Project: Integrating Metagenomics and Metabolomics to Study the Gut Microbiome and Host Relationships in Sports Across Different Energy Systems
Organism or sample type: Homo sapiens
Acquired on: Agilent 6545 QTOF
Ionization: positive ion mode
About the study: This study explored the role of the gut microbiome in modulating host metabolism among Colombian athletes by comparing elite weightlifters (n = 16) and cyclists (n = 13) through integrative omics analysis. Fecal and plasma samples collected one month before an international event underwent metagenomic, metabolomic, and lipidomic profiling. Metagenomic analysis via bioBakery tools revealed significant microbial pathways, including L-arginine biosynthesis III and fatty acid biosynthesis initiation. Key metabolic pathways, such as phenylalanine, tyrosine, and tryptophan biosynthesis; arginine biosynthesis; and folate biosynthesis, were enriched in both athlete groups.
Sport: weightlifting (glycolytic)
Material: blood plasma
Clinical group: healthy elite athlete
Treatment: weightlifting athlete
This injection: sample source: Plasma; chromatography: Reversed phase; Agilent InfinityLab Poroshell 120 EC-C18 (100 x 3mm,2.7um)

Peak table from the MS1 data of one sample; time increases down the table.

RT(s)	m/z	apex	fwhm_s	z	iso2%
833	389.343	1.5e3	5	-	-
833	536.166	1.4e3	50	-	-
833	75.954	1.3e3	41	-	-
833	675.545	1.3e3	10	-	-
834	467.373	3.5e3	6	-	-
834	502.328	2.2e3	15	-	-
834	790.609	1.9e3	5	-	-
834	751.505	1.5e3	7	-	-
835	77.941	5.2e3	49	-	-
835	447.347	4.8e3	19	1	-
835	880.479	4.1e3	44	-	-
835	796.527	3.5e3	49	-	-
835	485.321	2.7e3	8	-	-
835	59.931	2.7e3	13	-	-
835	678.507	2.3e3	32	-	-
835	854.463	2.1e3	35	-	-
835	750.500	1.9e3	9	-	-
835	771.572	1.9e3	12	-	-
835	798.626	1.7e3	16	-	-
835	298.366	1.4e3	25	-	-
835	337.202	1.3e3	8	-	-
836	619.492	7.3e3	22	-	-
836	409.332	3.4e3	5	-	-
836	531.367	3.4e3	5	1	-
836	483.368	2.7e3	4	-	-
836	790.620	2.3e3	38	-	-
836	249.185	2.2e3	8	-	-
836	521.420	2.2e3	6	-	-
836	922.461	1.9e3	37	-	-
836	427.343	1.5e3	5	-	-
836	297.243	1.5e3	11	-	-
836	910.513	1.3e3	36	-	-
836	579.498	1.3e3	16	-	-
836	865.489	1.3e3	25	-	-
837	449.324	4.3e3	7	-	-
837	883.497	2.2e3	45	-	-
837	62.929	2.0e3	7	-	-
837	798.601	1.9e3	33	-	-
837	858.495	1.5e3	41	-	-
837	779.541	1.5e3	43	-	-
